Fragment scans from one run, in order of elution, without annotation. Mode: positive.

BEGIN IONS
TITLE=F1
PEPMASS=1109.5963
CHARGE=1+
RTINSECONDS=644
412.156 60
430.167 29
438.142 18
440.188 21
465.131 82
483.205 31
484.214 37
501.216 56
502.222 21
525.241 13
609.259 100
610.265 17
637.292 32
680.309 83
681.311 16
841.437 19
894.481 47
912.492 46
END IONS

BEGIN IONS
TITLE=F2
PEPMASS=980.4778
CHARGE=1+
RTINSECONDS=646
412.156 65
412.280 12
430.166 20
440.188 11
465.131 14
484.213 66
485.218 12
501.216 22
502.224 48
525.240 35
697.312 20
769.382 19
841.442 48
842.447 12
869.470 14
912.492 100
913.495 21
980.475 22
END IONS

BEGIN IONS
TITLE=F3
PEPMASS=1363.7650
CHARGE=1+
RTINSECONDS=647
236.089 8
380.218 8
410.139 7
412.156 30
430.166 9
465.131 7
484.213 36
501.216 8
502.224 21
525.240 15
607.243 7
697.311 11
769.383 15
841.441 23
869.473 8
912.491 20
935.481 11
1363.765 100
END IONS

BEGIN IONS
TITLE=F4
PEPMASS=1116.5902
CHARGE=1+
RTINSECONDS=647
220.094 17
412.156 46
465.132 24
483.203 17
484.214 34
485.216 20
502.223 21
596.251 26
609.298 35
610.300 20
825.445 50
826.450 41
896.495 92
897.500 82
898.493 19
918.718 51
919.725 42
1116.579 100
END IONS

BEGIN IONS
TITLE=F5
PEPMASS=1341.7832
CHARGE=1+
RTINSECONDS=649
412.156 35
430.167 14
465.131 10
483.206 10
484.213 39
501.216 16
502.223 34
525.240 27
607.244 10
697.311 22
769.384 34
823.430 14
841.441 69
842.445 16
869.473 10
894.480 10
912.491 100
913.493 23
END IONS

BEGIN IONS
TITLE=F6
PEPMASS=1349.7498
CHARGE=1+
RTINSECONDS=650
398.140 7
412.156 15
430.168 6
470.198 9
484.213 19
488.208 7
501.217 6
502.224 14
525.240 11
683.295 8
697.311 5
755.368 9
827.427 14
841.440 8
855.456 6
898.475 11
912.491 7
1349.750 100
END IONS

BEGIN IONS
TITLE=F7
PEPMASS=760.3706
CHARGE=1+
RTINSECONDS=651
86.096 8
184.073 100
334.109 4
529.198 17
545.192 6
671.313 15
672.316 4
689.322 11
760.371 29
END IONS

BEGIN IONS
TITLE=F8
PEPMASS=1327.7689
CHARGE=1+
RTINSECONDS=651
398.140 21
412.156 44
430.168 17
470.198 24
484.213 53
488.208 20
501.216 25
502.223 38
525.240 28
683.297 14
755.366 17
827.427 45
841.440 24
855.456 16
898.475 100
899.478 28
912.491 55
913.493 18
END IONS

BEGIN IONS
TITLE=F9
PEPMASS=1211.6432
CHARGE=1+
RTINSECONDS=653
236.089 21
380.219 22
434.267 6
524.209 9
529.198 16
545.196 5
671.313 24
672.319 5
689.323 17
712.343 5
760.371 48
761.376 7
800.369 8
863.421 5
934.475 6
935.481 29
936.489 6
1211.644 100
END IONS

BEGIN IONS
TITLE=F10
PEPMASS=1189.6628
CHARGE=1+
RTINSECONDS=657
501.214 4
518.207 4
529.198 12
545.194 5
671.311 17
672.316 4
689.321 19
712.337 5
742.360 18
743.365 4
760.371 100
761.375 22
END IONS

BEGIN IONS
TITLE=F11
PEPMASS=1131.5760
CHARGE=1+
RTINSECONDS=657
410.140 12
412.157 39
430.165 14
465.129 13
484.213 64
501.215 16
502.224 39
525.240 20
607.246 8
609.278 9
697.316 15
769.384 16
841.441 46
842.446 9
869.470 16
912.491 100
913.493 22
1131.576 54
END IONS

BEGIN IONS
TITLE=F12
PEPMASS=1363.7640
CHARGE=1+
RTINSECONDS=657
236.089 8
380.218 10
412.156 34
430.166 10
465.130 8
484.213 39
501.216 9
502.224 25
525.240 18
607.244 7
697.311 14
769.383 16
823.432 6
841.440 25
869.473 8
912.491 20
935.481 12
1363.765 100
END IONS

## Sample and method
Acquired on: Q Exactive
Study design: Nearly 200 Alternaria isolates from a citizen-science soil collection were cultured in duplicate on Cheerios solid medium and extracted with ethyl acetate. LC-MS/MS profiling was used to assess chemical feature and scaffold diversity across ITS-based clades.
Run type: blank
Method: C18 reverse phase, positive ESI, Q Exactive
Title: Chemical and Genetic Fungal Diversity
